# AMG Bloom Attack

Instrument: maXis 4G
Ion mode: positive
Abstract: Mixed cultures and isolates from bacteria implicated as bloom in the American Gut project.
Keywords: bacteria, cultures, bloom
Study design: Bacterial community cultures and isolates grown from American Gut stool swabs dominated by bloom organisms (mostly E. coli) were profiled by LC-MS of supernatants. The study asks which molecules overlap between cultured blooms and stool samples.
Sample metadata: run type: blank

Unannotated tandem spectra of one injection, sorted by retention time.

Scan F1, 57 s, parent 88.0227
87.0022 100; 87.0527 9; 88.1054 11

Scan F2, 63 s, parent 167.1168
84.9582 24; 98.0706 7; 103.0629 7; 120.8848 6; 121.0713 6; 125.0710 9; 131.0276 10; 136.0935 8; 136.9412 6; 137.1053 27; 138.9605 8; 139.1193 18; 141.1412 8; 145.0211 5; 149.1086 21; 161.0723 8; 162.0079 11; 167.1153 100

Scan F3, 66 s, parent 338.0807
113.0351 13; 126.0511 11; 136.0650 9; 149.0140 10; 165.1414 10; 167.1151 17; 167.9765 10; 184.9478 11; 193.9638 9; 211.1457 9; 239.0456 13; 243.0038 13; 254.9939 8; 267.0373 10; 289.0905 13; 315.0622 100; 331.1254 27; 333.1330 9

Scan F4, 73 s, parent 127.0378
84.9614 25; 91.9417 7; 100.9719 7; 102.9679 18; 103.9726 4; 108.0449 10; 109.0271 35; 127.0368 100

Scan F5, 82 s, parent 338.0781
87.0438 10; 110.1034 10; 139.9621 11; 142.0018 11; 159.0782 10; 159.9709 13; 178.0152 13; 185.9863 10; 233.0689 9; 240.9858 10; 269.0556 9; 271.0697 10; 285.1078 13; 303.1203 13; 315.0631 100; 316.9017 9; 331.1207 24; 332.1220 13

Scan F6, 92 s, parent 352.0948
142.9782 8; 164.1124 12; 202.9777 9; 211.1445 13; 230.0075 7; 234.9941 9; 271.0233 9; 281.2873 10; 285.0925 9; 286.0995 8; 293.0729 11; 311.0703 12; 314.1061 8; 327.0674 9; 329.0798 100; 330.0523 8; 330.0813 16; 331.8521 8

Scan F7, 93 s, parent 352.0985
84.9591 15; 164.9860 15; 171.9679 14; 183.9588 16; 198.9785 11; 237.0710 12; 252.0017 13; 261.0630 13; 281.0617 16; 285.0889 18; 295.7642 14; 295.8219 16; 299.0660 12; 302.9187 14; 323.0863 13; 329.0782 100; 330.0810 22; 348.9088 11

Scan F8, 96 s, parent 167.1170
84.9591 71; 96.0819 9; 109.0686 9; 120.9833 11; 123.0853 7; 125.0617 9; 125.0771 6; 125.9862 12; 137.0585 6; 137.1183 9; 139.9871 8; 141.1064 8; 143.9971 20; 144.9767 5; 148.0722 16; 149.1010 12; 164.0449 8; 167.1145 100

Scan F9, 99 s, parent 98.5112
78.0629 12; 86.0030 4; 87.0034 80; 95.0117 9; 96.0066 100; 97.0096 13

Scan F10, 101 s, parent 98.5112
77.9916 6; 79.0280 8; 87.0038 100; 88.0208 12; 90.9454 7; 96.0091 62

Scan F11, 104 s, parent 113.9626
90.9465 100; 99.0077 8; 100.9430 17; 108.9566 6; 113.9629 94

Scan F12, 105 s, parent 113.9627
75.0264 8; 86.9340 7; 87.0452 6; 90.9468 95; 100.9426 23; 108.9575 34; 113.9626 100

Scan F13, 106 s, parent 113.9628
90.9466 96; 100.0044 8; 100.9430 28; 108.9561 33; 113.9634 100

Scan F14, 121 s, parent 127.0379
82.0118 5; 84.9573 22; 85.9552 7; 109.0249 19; 116.9581 6; 116.9758 8; 120.9717 5; 127.0370 100

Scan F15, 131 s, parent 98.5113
77.9924 4; 87.0026 100; 88.0034 11; 90.9452 12; 90.9882 11; 95.0094 17; 96.0058 10

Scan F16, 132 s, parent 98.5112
87.0032 100; 90.9394 7; 91.9606 6; 96.0072 51

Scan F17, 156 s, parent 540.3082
141.0976 17; 150.0586 14; 155.1198 18; 200.1379 65; 204.9524 15; 211.1446 24; 215.1389 100; 216.1318 16; 228.1367 21; 308.1917 23; 316.1884 25; 345.2042 19; 349.2348 14; 396.1685 15; 417.7419 21; 465.7043 19; 481.4345 16; 521.2584 14

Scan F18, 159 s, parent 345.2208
86.0991 12; 110.0731 93; 111.0658 15; 156.0981 15; 178.1345 23; 183.1488 15; 211.1263 15; 216.1143 15; 223.1554 39; 229.1533 100; 251.1496 94; 252.1548 39; 260.1514 17; 300.0390 13; 305.0394 13; 320.0334 15; 334.0787 13; 339.0608 16

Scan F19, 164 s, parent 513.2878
86.0917 14; 126.0547 21; 171.1555 20; 199.1494 20; 203.0469 17; 245.1176 100; 246.1174 23; 319.0499 26; 359.1487 16; 375.0358 17; 377.4495 18; 382.4145 16; 385.7310 17; 393.2181 19; 416.5092 17; 455.2533 17; 459.0145 16; 511.1668 20

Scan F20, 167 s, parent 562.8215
118.0847 70; 120.0801 55; 171.1472 80; 199.1055 55; 199.1400 34; 217.1310 35; 227.1022 47; 292.1682 49; 340.6867 21; 341.1933 20; 342.1806 27; 344.1802 100; 345.1816 28; 391.2157 49; 405.2109 61; 405.7178 27; 455.2637 28; 456.2703 19

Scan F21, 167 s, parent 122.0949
79.0484 8; 99.9451 5; 105.0680 100; 106.0713 21; 107.0133 11; 108.0695 10; 113.9622 10; 122.0924 26

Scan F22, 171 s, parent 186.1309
75.0225 18; 79.0199 12; 81.0666 17; 123.9429 13; 127.0898 23; 133.1035 12; 140.1047 19; 145.1035 44; 160.0371 15; 161.0641 15; 162.0051 28; 162.0987 14; 163.1160 100; 164.9780 19; 173.0801 25; 181.1261 39; 184.0889 33; 186.1293 37

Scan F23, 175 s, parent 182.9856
86.0967 16; 98.9718 24; 101.9447 14; 106.9369 16; 113.9617 42; 118.9397 18; 121.0723 19; 127.1266 14; 135.0637 15; 139.0860 14; 141.9560 37; 149.0130 13; 152.1071 13; 155.1174 40; 159.9671 100; 160.0750 15; 165.1033 20; 169.0548 14

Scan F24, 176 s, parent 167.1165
84.9588 100; 102.9689 6; 112.1098 7; 120.0618 10; 120.9804 12; 124.0684 11; 125.0710 5; 125.9863 8; 136.0181 8; 138.0752 6; 139.1149 7; 141.0574 6; 143.9931 20; 149.1058 6; 158.9536 7; 160.0464 8; 162.0062 10; 167.1146 66

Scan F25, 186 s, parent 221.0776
135.0909 71; 152.9307 68; 152.9520 61; 157.9774 90; 165.0449 77; 173.0331 84; 177.0927 74; 179.0023 71; 182.1228 87; 183.0183 87; 202.1047 35; 203.1083 71; 211.1533 100

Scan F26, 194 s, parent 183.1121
83.0834 12; 86.0940 21; 90.9464 22; 123.0874 13; 137.0154 17; 141.9571 18; 146.9763 13; 149.0099 20; 153.9348 11; 155.1176 25; 156.0353 11; 156.1418 12; 157.1308 10; 159.9702 71; 165.0995 11; 171.0308 11; 179.9176 17; 183.1133 100

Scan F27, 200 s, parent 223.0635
93.0468 10; 160.9826 10; 164.0837 9; 167.0409 14; 168.0291 14; 180.1275 8; 182.9648 14; 182.9809 13; 188.9715 13; 189.0160 9; 190.9941 15; 195.9094 15; 196.9739 21; 200.9664 13; 207.0304 38; 208.0298 9; 209.0158 31; 223.0643 100

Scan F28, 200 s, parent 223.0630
121.1004 10; 149.0209 10; 149.1382 10; 153.0030 11; 155.0840 10; 157.0398 9; 160.9405 9; 179.9610 12; 180.9822 9; 194.9996 17; 196.9764 9; 202.0193 10; 206.9780 12; 207.0320 44; 208.0394 10; 209.0097 56; 210.0090 23; 223.0628 100

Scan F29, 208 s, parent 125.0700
84.9587 29; 96.0658 9; 97.0744 7; 98.0935 8; 108.0379 10; 110.9764 6; 110.9959 8; 121.0020 12; 125.0697 100

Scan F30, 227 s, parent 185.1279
84.9580 15; 86.0939 40; 97.9957 14; 98.0596 19; 104.9857 10; 112.1084 7; 117.0375 19; 127.9979 8; 135.0868 14; 147.0672 18; 149.1367 11; 154.1075 10; 162.0105 15; 163.1043 9; 173.0068 12; 173.0747 17; 180.0104 9; 185.1311 100
